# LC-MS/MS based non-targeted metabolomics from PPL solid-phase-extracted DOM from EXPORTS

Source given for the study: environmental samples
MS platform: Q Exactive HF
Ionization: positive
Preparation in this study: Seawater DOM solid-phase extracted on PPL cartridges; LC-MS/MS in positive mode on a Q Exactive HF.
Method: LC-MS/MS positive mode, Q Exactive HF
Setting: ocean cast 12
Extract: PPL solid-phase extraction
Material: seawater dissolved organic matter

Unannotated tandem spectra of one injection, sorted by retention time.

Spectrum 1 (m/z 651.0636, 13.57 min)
77.919:3 90.977:23 134.055:3 142.939:17 158.966:5 311.126:100 379.114:27 402.072:3 447.100:6

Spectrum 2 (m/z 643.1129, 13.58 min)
74.097:3 79.075:3 90.977:17 303.336:9 311.128:14 371.163:100 412.188:5 439.151:13 471.317:4

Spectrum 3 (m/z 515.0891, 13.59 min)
90.977:13 142.939:30 168.050:2 186.189:3 277.024:2 303.309:5 303.350:5 311.085:5 311.126:100 352.154:4 379.114:10

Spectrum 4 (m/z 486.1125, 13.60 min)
59.025:5 62.982:15 78.065:4 85.998:5 129.988:24 142.939:38 184.012:5 222.841:5 299.689:5 311.126:100

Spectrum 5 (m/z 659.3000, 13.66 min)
142.939:17 245.172:3 311.125:24 371.163:100 659.298:5

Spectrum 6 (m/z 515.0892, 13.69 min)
90.977:12 114.140:5 134.956:5 142.938:23 206.882:4 303.338:13 311.127:100 350.426:4 352.155:5 379.112:8 467.451:5

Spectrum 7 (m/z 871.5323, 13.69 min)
115.883:6 217.021:32 221.066:5 303.313:11 303.350:6 414.393:6 707.643:100 709.653:10

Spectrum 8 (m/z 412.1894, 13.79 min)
74.097:2 75.078:2 80.948:10 82.946:6 90.977:9 103.109:2 129.988:3 193.097:2 303.332:3 344.135:2 371.163:100 371.217:4 412.189:3

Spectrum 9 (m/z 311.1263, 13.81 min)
60.089:3 66.048:4 127.107:3 142.939:100 154.816:3 184.889:5 216.873:27 303.340:6 311.127:50

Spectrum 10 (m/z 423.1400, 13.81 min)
64.972:2 74.097:3 80.948:3 82.945:30 86.045:3 90.977:41 112.926:2 142.938:23 158.964:15 165.014:2 218.920:11 226.952:5 350.795:2 355.153:100

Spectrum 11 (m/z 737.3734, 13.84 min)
71.928:3 74.097:17 81.928:5 113.138:3 142.939:5 183.172:3 456.366:8 457.379:4 458.382:4 617.423:32 662.043:4 737.374:100

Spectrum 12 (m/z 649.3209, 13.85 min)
101.887:5 119.119:5 127.124:5 240.961:5 303.314:11 356.830:6 390.238:6 422.951:6 529.369:21 625.094:6 649.325:100

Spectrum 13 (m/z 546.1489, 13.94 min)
80.949:50 90.977:100 91.981:3 158.964:16 205.958:5 206.894:4 216.923:23 226.952:14 272.948:3 273.946:8 371.160:5

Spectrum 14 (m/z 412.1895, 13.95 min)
80.948:100 82.946:75 90.977:94 91.960:3 91.980:5 140.069:5 158.964:16 208.890:7 216.923:22 217.927:3 218.921:16 226.951:7 371.113:3 371.163:41

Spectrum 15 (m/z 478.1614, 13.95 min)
80.948:20 82.946:4 90.977:100 91.980:4 158.964:16 204.958:4 205.959:9 218.985:3 220.983:2 226.952:6 272.945:3 273.946:10 303.329:3

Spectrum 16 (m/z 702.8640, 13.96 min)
80.949:28 82.945:6 90.977:84 126.935:5 158.964:45 218.166:25 226.952:100 303.313:8 362.924:6 371.163:14 373.935:5

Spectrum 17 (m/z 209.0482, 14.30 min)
111.067:20 125.082:100 167.093:24 207.032:13 209.048:49

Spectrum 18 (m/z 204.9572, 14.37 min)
79.969:3 86.994:4 90.977:100 167.055:11

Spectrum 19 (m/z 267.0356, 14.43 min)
73.047:100 91.058:96 114.073:4 210.991:4 211.027:6 225.043:6 227.022:11 229.001:42 247.012:7 248.990:7 251.004:8 252.984:28 265.019:24 267.035:20

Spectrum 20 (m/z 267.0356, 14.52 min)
61.012:3 73.047:100 91.058:97 114.074:6 211.028:6 225.043:5 227.023:13 229.002:35 247.013:5 248.990:5 251.005:9 252.984:32 265.019:21 267.035:21

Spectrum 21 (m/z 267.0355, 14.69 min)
73.047:100 91.058:94 114.074:5 211.028:6 223.028:3 225.043:7 227.022:10 229.002:38 247.013:7 248.990:5 251.005:9 252.984:29 265.020:24 267.035:23

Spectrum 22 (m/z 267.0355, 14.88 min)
73.047:100 75.026:4 91.058:90 114.074:4 211.027:6 225.043:6 227.023:11 229.002:37 247.013:6 248.989:4 251.005:8 252.984:26 265.020:23 267.035:24

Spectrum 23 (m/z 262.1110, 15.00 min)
73.047:48 91.058:60 221.085:9 224.147:6 237.003:7 239.095:100

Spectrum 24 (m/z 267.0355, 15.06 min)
73.047:100 75.027:3 91.058:91 114.074:5 211.027:6 225.044:6 227.022:11 229.001:37 247.011:6 248.991:3 251.003:8 252.983:29 265.020:22 267.035:22

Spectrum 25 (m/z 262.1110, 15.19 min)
68.961:5 73.048:43 77.049:6 91.058:49 115.152:5 221.084:10 239.095:100 246.080:5 247.206:5

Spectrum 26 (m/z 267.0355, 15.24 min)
61.011:4 73.047:100 75.027:3 91.058:88 114.074:4 211.028:4 225.043:7 227.022:11 229.002:33 247.012:5 251.004:7 252.984:24 265.020:20 267.035:20

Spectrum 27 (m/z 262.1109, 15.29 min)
73.047:41 91.058:51 96.080:5 132.923:5 169.822:5 187.869:5 221.085:13 239.095:100

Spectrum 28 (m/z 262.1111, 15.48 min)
73.047:48 91.058:52 125.878:5 183.782:5 221.085:11 223.066:6 239.095:100 239.120:3

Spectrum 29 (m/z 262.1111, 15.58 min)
73.048:46 79.885:4 90.865:4 91.058:53 221.086:9 239.095:100

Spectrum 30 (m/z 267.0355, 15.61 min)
73.047:100 91.058:93 114.074:5 211.027:6 225.043:7 227.022:12 229.002:38 240.947:4 247.013:6 248.988:5 251.005:8 252.983:27 265.020:23 267.035:21

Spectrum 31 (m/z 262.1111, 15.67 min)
66.885:5 73.047:54 83.012:5 91.058:49 170.870:5 221.085:7 223.037:6 239.070:9 239.095:100 242.084:5

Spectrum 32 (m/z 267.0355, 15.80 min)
73.047:100 91.058:95 114.074:6 211.027:6 225.042:7 227.023:10 229.002:39 240.948:3 247.013:7 248.988:5 251.005:7 252.983:28 265.020:24 267.035:21

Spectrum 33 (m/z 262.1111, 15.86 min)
68.085:6 73.047:48 91.058:54 116.053:6 154.960:5 221.085:12 239.095:100

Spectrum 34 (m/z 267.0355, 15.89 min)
73.047:100 75.027:3 91.058:96 114.073:4 211.027:6 225.043:6 227.022:12 229.002:40 247.012:6 248.989:4 251.005:7 252.983:29 265.020:22 267.035:21

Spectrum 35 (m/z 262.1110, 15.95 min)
72.923:6 73.047:44 79.027:7 91.058:53 119.043:6 207.961:7 221.084:8 222.814:10 239.095:100

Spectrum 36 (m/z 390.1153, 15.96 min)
73.047:3 234.984:3 267.001:8 269.014:8 283.031:100 285.046:59 301.041:6

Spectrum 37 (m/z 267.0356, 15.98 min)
73.047:100 91.058:93 114.074:5 211.028:6 225.042:6 227.023:11 229.002:35 240.947:4 247.013:5 248.988:5 251.005:8 252.983:28 265.020:23 267.035:22
